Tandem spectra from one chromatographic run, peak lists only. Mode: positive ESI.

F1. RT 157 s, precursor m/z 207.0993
207.0990 | 999,
84.9598 | 870,
143.9967 | 249,
149.0594 | 87,
125.9865 | 72,
102.9700 | 58,
184.9694 | 57,
120.9808 | 46,
65.0559 | 39,
61.9407 | 33

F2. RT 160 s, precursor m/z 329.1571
329.1565 | 999,
223.1907 | 28,
60.9681 | 26,
120.0810 | 24,
128.1396 | 23,
182.0626 | 22,
62.9901 | 17

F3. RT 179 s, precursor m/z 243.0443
197.0121 | 999,
215.0229 | 539,
179.0014 | 128,
56.9652 | 41,
220.0287 | 39

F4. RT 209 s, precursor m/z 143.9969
84.9598 | 999,
122.0193 | 565,
120.0236 | 391,
102.9703 | 273,
97.0076 | 147,
120.9808 | 116,
79.0179 | 54,
88.0232 | 41

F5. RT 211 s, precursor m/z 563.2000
563.1995 | 999,
527.2223 | 129,
375.0075 | 34,
98.0006 | 28

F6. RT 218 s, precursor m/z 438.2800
438.2845 | 999,
274.2166 | 133,
389.7245 | 68,
133.0866 | 67

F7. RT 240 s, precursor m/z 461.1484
415.1425 | 999,
341.1063 | 336,
416.1448 | 113,
131.0013 | 91,
112.9910 | 89,
149.0121 | 50,
225.0439 | 47,
397.1311 | 32

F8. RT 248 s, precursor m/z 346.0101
112.0995 | 999,
302.0190 | 355,
70.0654 | 177,
243.0067 | 110,
72.9374 | 108,
116.9509 | 108,
99.9480 | 60,
90.9479 | 53,
71.9296 | 49,
99.0918 | 44,
132.9456 | 42,
102.0550 | 40,
157.0060 | 40,
69.0335 | 38

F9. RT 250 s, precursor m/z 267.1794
267.1789 | 999,
207.1468 | 275,
83.0216 | 152,
225.1127 | 59,
220.9041 | 13,
181.9108 | 12,
164.1424 | 12

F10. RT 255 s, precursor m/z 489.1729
443.1419 | 999,
172.9425 | 315,
425.1306 | 301,
407.1213 | 222,
190.9542 | 157,
345.1740 | 110,
195.9590 | 91,
363.1839 | 72,
444.1455 | 69,
327.1617 | 68,
154.9333 | 64,
417.2108 | 54,
275.8583 | 51,
111.9364 | 42

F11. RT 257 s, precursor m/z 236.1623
218.1901 | 999,
236.1618 | 751,
93.0696 | 69,
81.0703 | 58,
189.1915 | 57

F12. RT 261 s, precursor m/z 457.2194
385.1165 | 999,
275.0802 | 884,
257.0690 | 616,
203.0225 | 248,
221.0349 | 196,
351.3185 | 157,
126.1324 | 152,
188.9335 | 149,
57.0454 | 117

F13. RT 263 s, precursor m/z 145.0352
122.0191 | 999,
84.9597 | 119,
121.9662 | 104,
97.0076 | 80

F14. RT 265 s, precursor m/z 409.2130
409.2134 | 999,
82.0528 | 149,
69.0450 | 132,
259.1447 | 111,
245.1530 | 85,
120.0116 | 74,
343.3179 | 66,
56.0229 | 49

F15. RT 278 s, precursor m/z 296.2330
114.0662 | 999,
296.2322 | 335,
232.9282 | 260,
250.9384 | 188,
204.9332 | 52,
84.9598 | 51

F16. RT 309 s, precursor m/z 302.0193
112.0994 | 999,
70.0654 | 235,
72.9373 | 128,
302.0203 | 105,
157.0060 | 58,
116.9506 | 54,
99.0916 | 48,
243.0063 | 47,
97.0762 | 45,
90.9479 | 43,
256.8830 | 42,
130.9659 | 42,
174.0099 | 40,
108.9580 | 40

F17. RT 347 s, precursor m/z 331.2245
331.2263 | 999,
228.1775 | 112,
228.1971 | 106,
116.0528 | 89,
314.1785 | 77,
317.8359 | 75,
71.0857 | 70,
103.1326 | 65,
116.0168 | 64,
95.0313 | 64,
53.9116 | 64,
83.0855 | 62,
154.9511 | 60,
74.9288 | 58

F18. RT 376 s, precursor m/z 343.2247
343.2238 | 999,
112.0994 | 762,
302.0179 | 101,
114.9348 | 73,
70.0655 | 71,
72.1014 | 67,
127.1629 | 59,
100.9266 | 59,
71.0542 | 52,
62.9027 | 51

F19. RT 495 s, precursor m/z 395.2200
331.1777 | 999,
174.9901 | 737,
189.0055 | 714,
173.0105 | 633,
349.1890 | 551,
177.0056 | 539,
158.9954 | 373,
313.1677 | 357,
116.9719 | 319,
185.0100 | 229,
330.1813 | 223,
130.9999 | 222,
187.0264 | 218,
191.0210 | 206

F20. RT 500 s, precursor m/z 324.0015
264.9883 | 999,
196.9982 | 257,
324.0014 | 244,
212.9695 | 192,
198.9535 | 184,
239.0086 | 179,
181.9506 | 105,
282.9984 | 96,
251.9796 | 70,
80.9479 | 65,
158.9581 | 64,
195.9655 | 60,
112.9293 | 59,
238.0013 | 56

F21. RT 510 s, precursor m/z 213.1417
149.9404 | 999,
131.9297 | 405,
213.1419 | 205,
90.9031 | 95,
145.0425 | 75,
172.9565 | 72,
148.9434 | 68,
167.9510 | 64,
88.0758 | 62,
129.0478 | 61

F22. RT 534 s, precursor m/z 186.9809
88.0216 | 999,
122.9642 | 898,
145.9805 | 178,
83.0855 | 96

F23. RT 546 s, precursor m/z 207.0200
115.9640 | 999,
133.9746 | 384,
184.0017 | 102,
165.9906 | 71,
165.1133 | 65,
116.9723 | 62,
148.0869 | 45,
124.0869 | 42,
156.9904 | 35,
166.0971 | 31

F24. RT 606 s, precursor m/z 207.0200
115.9641 | 999,
133.9746 | 380,
184.0014 | 139,
165.9910 | 74,
116.9725 | 52,
156.9906 | 51

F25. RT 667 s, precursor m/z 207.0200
115.9641 | 999,
133.9746 | 388,
184.0017 | 129,
165.9908 | 64,
156.9905 | 51,
116.9722 | 48

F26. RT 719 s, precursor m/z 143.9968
84.9598 | 999,
79.0180 | 875,
88.0232 | 616,
121.9661 | 567,
122.0192 | 273,
102.9703 | 246,
120.9649 | 204,
56.9652 | 118,
120.9805 | 114,
70.0128 | 105,
62.9294 | 103,
120.0236 | 80,
60.9580 | 66,
103.9554 | 53

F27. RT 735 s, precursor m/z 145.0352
122.0192 | 999,
121.9661 | 407,
84.9598 | 208,
97.0076 | 114,
62.9295 | 81,
102.9703 | 60,
103.9554 | 33

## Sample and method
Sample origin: Homo sapiens
Instrument: Q Exactive
Sample: sampling clock time: 17:20; method: C18 positive mode Q Exactive; time: Visit2; material: blood plasma; extract: methanol-water (4:1); clinical group: sleep deprivation
Study: ONR Primary - Human-Plasma
